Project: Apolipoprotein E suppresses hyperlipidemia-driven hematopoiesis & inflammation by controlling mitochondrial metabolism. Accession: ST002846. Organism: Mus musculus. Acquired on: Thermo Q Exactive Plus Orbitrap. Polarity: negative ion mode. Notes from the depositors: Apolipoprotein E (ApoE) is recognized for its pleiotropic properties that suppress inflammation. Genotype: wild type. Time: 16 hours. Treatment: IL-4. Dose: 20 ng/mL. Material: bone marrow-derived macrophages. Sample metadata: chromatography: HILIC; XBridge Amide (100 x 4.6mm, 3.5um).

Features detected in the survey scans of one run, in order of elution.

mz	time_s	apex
221.0041	283	1.1e5
209.9656	283	1.1e5
222.8743	283	1.0e5
200.0237	283	8.2e4
62.0392	285	9.6e5
61.9373	285	9.3e5
61.9937	285	2.2e5
125.0358	285	9.3e4
245.2967	285	6.9e4
146.9723	285	6.6e4
115.9209	287	4.9e5
165.0196	287	1.8e5
79.0305	287	9.7e4
126.0199	287	9.0e4
95.0252	287	8.8e4
138.0199	287	8.1e4
397.0911	287	8.0e4
209.9820	287	7.6e4
156.0670	287	7.3e4
147.1517	287	5.9e4
119.1703	287	5.8e4
61.9903	288	6.2e5
62.0014	288	3.8e5
226.0110	288	2.7e5
251.0524	288	2.5e5
354.0869	288	1.3e5
290.0885	288	8.8e4
232.9798	288	5.0e4
114.9364	290	4.0e5
354.0530	290	1.9e5
163.9181	290	1.1e5
171.8857	290	9.0e4
144.0308	290	7.6e4
299.1507	290	6.0e4
125.9003	292	4.7e5
62.0069	292	3.2e5
147.9633	292	9.7e4
109.0409	292	9.2e4
134.8890	292	8.6e4
300.0760	292	6.5e4
89.0441	292	6.4e4
139.1131	292	5.1e4
115.0038	293	1.0e6
305.0299	293	6.9e4
130.0413	295	1.2e5
221.8748	295	7.6e4
283.1190	295	6.8e4
137.8921	297	6.7e5
91.0304	297	5.9e5
217.8786	297	4.0e5
142.0413	297	1.3e5
97.0407	297	7.7e4
132.0569	297	7.6e4
328.0711	297	7.4e4
340.0713	297	6.6e4
353.8828	297	6.5e4
119.0616	297	6.4e4
274.0934	297	6.0e4
149.0610	298	2.4e5
134.8999	298	1.4e5
121.0393	298	1.3e5
134.8907	298	1.2e5
141.0227	298	6.9e4
121.9998	298	6.4e4
132.9004	300	8.8e5
138.8903	300	1.5e5
153.8688	300	1.1e5
155.0352	300	8.2e4
306.0236	302	3.5e5
302.0557	302	2.3e5
216.8807	302	1.5e5
134.9004	302	1.3e5
190.8596	302	1.1e5
206.0073	302	5.6e4
132.8681	304	7.7e5
134.8653	304	5.0e5
71.0140	304	4.6e5
223.7985	304	2.8e5
106.0411	304	2.1e5
135.9211	304	2.1e5
158.9103	304	1.7e5
136.8633	304	1.7e5
118.0413	304	1.5e5
171.8319	304	9.1e4
218.8766	304	8.2e4
119.0393	304	7.8e4
192.8564	304	7.7e4
155.8660	304	7.4e4
173.1249	304	7.0e4
298.0605	304	6.4e4
135.9453	304	5.5e4
154.0877	304	5.3e4
183.1394	304	5.1e4
304.0266	305	8.9e5
119.9472	305	3.6e5
169.8344	305	1.5e5
127.1130	305	1.5e5
121.9442	305	1.4e5
167.8371	305	1.3e5
121.0250	305	8.2e4
137.9182	305	7.9e4
119.0314	305	7.6e4
225.1500	305	6.3e4
359.0787	305	5.4e4
268.0497	307	2.1e5
231.0626	307	9.5e4
133.9920	307	9.3e4
236.9532	307	6.4e4
168.0669	310	1.1e6
188.0567	310	1.0e5
204.0436	310	1.0e5
191.1081	310	8.7e4
209.1186	310	6.9e4
173.1082	310	5.0e4
267.0792	310	5.0e4
116.9287	312	9.9e5
267.0909	312	5.9e5
266.1611	312	9.5e4
150.0563	312	7.8e4
269.7460	312	7.8e4
285.0769	312	6.2e4
236.9713	312	6.1e4
172.0984	312	5.9e4
303.0491	314	5.7e5
178.8156	314	5.5e5
160.1063	314	3.1e5
180.8133	314	2.4e5
416.0229	314	2.2e5
267.0721	314	1.1e5
173.1107	314	9.9e4
205.0873	314	9.7e4
267.7481	314	9.4e4
273.2073	314	9.0e4
215.7817	314	8.6e4
202.0267	314	5.6e4
171.0303	314	5.2e4
242.1765	316	2.8e5
193.0508	316	2.8e5
257.7339	316	1.5e5
213.7842	316	1.2e5
141.0113	316	1.0e5
249.9910	316	9.7e4
287.2230	316	7.4e4
211.7863	316	6.7e4
212.1012	316	6.3e4
111.0201	317	8.3e5
179.8446	317	1.4e5
117.9288	317	1.2e5
247.9930	317	9.0e4
333.0921	319	1.1e6
192.0492	319	5.0e5
257.1762	319	2.5e5
200.1012	319	1.1e5
124.0018	319	9.1e4
377.1646	319	8.4e4
171.0952	319	8.2e4
289.1018	319	7.1e4
60.0199	319	6.2e4
301.1048	319	6.0e4
137.0359	319	5.2e4
178.8445	321	1.3e6
180.8424	321	1.3e6
135.0454	321	1.2e6
73.0297	321	5.4e5
183.0666	321	4.9e5
165.8947	321	3.9e5
163.8968	321	3.5e5
266.0793	321	2.6e5
220.7672	321	2.4e5
253.1060	321	1.9e5
221.0822	321	1.6e5
321.0099	321	1.5e5
418.0424	321	1.5e5
225.1135	321	1.4e5
259.7317	321	1.3e5
269.0799	321	1.2e5
181.8426	321	1.2e5
171.1107	321	9.0e4
413.1415	321	7.6e4
96.0093	321	7.2e4
176.8501	321	6.8e4
301.6836	321	5.9e4
313.6960	321	5.8e4
244.1273	321	5.1e4
153.0924	322	7.3e4
155.1080	324	1.0e5
152.8517	324	6.3e4
267.9829	326	1.9e5
323.0075	326	1.6e5
174.9070	326	1.5e5
237.0770	326	9.5e4
191.0718	326	8.5e4
303.6817	326	7.8e4
283.1194	326	5.6e4
89.0441	326	5.4e4
129.0196	328	6.8e5
222.7651	328	6.1e5
224.7631	328	4.3e5
269.9807	328	2.1e5
166.0512	328	1.9e5
268.7398	328	1.3e5
142.0875	328	1.3e5
141.1915	328	8.4e4
253.0755	328	7.7e4
110.8992	328	7.2e4
255.0643	328	6.9e4
255.7358	328	6.7e4
160.9222	328	6.5e4
224.0334	328	6.4e4
249.0632	328	5.8e4
268.9856	329	1.3e5
143.0364	329	1.1e5
141.0231	329	1.1e5
121.0254	329	9.8e4
207.1029	329	9.0e4
277.0602	329	7.8e4
154.8495	329	6.7e4
264.7426	329	5.9e4
261.7296	329	5.7e4
241.0839	329	5.7e4
330.8619	329	5.7e4
305.6797	329	5.2e4
253.8840	329	5.2e4
216.9540	331	1.5e5
226.7611	331	1.1e5
181.0874	331	6.5e4
211.0979	333	4.1e5
252.8845	333	3.5e5
245.1760	333	3.2e5
114.9363	333	1.9e5
169.0986	333	1.5e5
176.9050	333	1.4e5
239.0904	333	9.3e4
121.0143	333	8.2e4
99.0088	333	7.1e4
113.0974	333	6.8e4
141.0126	334	1.1e5
301.2024	334	8.9e4
156.9859	334	5.5e4
219.0667	334	5.4e4
176.8176	336	3.3e5
218.9519	336	1.7e5
266.7409	336	1.4e5
120.8902	336	7.5e4
227.0677	336	7.1e4
209.9344	336	5.9e4
119.1705	336	5.9e4
199.0979	338	1.1e6
209.0458	338	4.2e5
254.8823	338	3.7e5
308.9919	338	2.6e5
286.9782	338	1.9e5
266.9876	338	1.4e5
228.1606	338	1.3e5
170.0907	338	1.2e5
327.0915	338	1.1e5
112.9226	338	1.1e5
363.0679	338	8.5e4
186.0776	338	8.2e4
82.0415	338	5.3e4
187.0615	339	9.7e5
320.9573	339	4.6e5
306.9941	339	2.9e5
163.0403	339	2.1e5
307.1127	339	2.0e5
324.9521	339	1.8e5
77.0399	339	1.1e5
120.0569	339	1.0e5
177.0560	341	5.1e5
121.0344	341	1.3e5
121.0253	341	1.2e5
140.0720	341	9.1e4
121.1683	341	8.9e4
162.9202	341	6.6e4
332.8600	341	6.5e4
159.9395	341	6.2e4
287.0890	341	5.3e4
133.0661	343	5.4e5
203.0330	344	3.0e5
126.9052	344	2.7e5
184.1063	344	1.8e5
141.0118	344	1.1e5
121.0795	344	6.5e4
265.0415	344	6.4e4
121.0659	344	6.1e4
322.9549	346	6.0e5
125.0610	346	3.1e5
284.9804	346	1.8e5
263.0444	346	1.6e5
236.9179	346	6.3e4
101.0608	348	1.3e6
213.0774	348	3.8e5
165.0785	348	2.9e5
141.0924	348	2.4e5
165.0560	348	2.0e5
145.0569	348	2.0e5
151.0403	348	1.7e5
121.0344	348	1.2e5
173.1264	348	1.1e5
145.0423	348	8.9e4
137.0280	348	8.5e4
387.0892	348	8.3e4
145.0035	348	7.1e4
295.1226	348	6.5e4
136.8632	348	6.3e4
232.1274	348	5.7e4
100.0040	349	1.1e6
215.1291	349	4.3e5
194.0131	349	3.3e5
92.0257	349	3.2e5
197.0823	349	2.1e5
180.0161	349	1.7e5
132.0491	349	1.3e5
153.0230	349	1.1e5
348.0862	349	9.3e4
121.0141	349	6.3e4
319.0066	349	5.6e4
231.1604	351	6.1e5
169.8499	351	5.7e5
125.9004	351	3.0e5
171.8480	351	2.1e5
145.0448	351	1.8e5
145.0460	351	1.8e5
202.1169	351	1.1e5
123.0123	351	1.0e5
273.1711	351	9.8e4
144.9849	351	9.5e4
400.9326	351	5.8e4
217.1448	353	4.7e5
167.8519	353	4.2e5
271.0955	353	1.5e5
145.0982	353	8.6e4
192.9676	353	6.8e4
309.0350	353	5.4e4
169.0874	355	1.0e6
209.0951	355	7.1e4
285.2075	355	6.5e4
277.1296	356	1.0e5
99.0816	356	8.4e4
119.0390	356	7.6e4
175.1227	356	6.9e4
247.0747	356	6.6e4
231.0877	358	4.8e5
243.1241	358	3.5e5
229.1084	358	3.4e5
289.1297	358	2.6e5
255.1230	358	2.6e5
147.0550	358	2.5e5
245.1033	358	2.4e5
197.1550	358	2.4e5
185.0459	358	2.1e5
320.9840	358	1.8e5
229.0720	358	1.8e5
318.9861	358	1.7e5
125.0974	358	1.6e5
171.0303	358	1.6e5
158.9115	358	1.5e5
183.1393	358	1.4e5
263.1503	358	1.0e5
247.1554	358	1.0e5
232.9795	358	1.0e5
344.0180	358	1.0e5
145.1164	358	9.9e4
269.1069	358	9.4e4
263.1138	358	9.4e4
323.0435	358	9.4e4
321.0460	358	8.7e4
225.0750	358	8.1e4
317.1613	358	8.1e4
174.0856	358	6.5e4
218.1482	358	6.0e4
281.9988	358	5.6e4
175.0979	360	8.4e5
442.0546	360	1.3e5
267.1372	360	1.0e5
444.0526	360	1.0e5
386.0285	360	8.4e4
283.9967	360	6.5e4
230.0285	360	5.9e4
362.9580	360	5.4e4
325.0487	360	5.4e4
171.9868	361	9.7e4
119.0307	361	9.3e4
221.0670	361	8.9e4
215.8249	361	6.8e4
180.0339	361	5.9e4
184.8232	361	5.7e4
252.9721	361	5.3e4
161.0822	363	1.2e6
205.1085	363	4.2e5
296.9294	363	3.8e5
294.9314	363	3.7e5
219.0877	363	3.1e5
259.1190	363	2.3e5
155.0829	363	2.0e5
138.8756	363	1.7e5
141.0117	363	1.4e5
136.8778	363	1.3e5
180.0383	363	1.2e5
144.9677	363	1.1e5
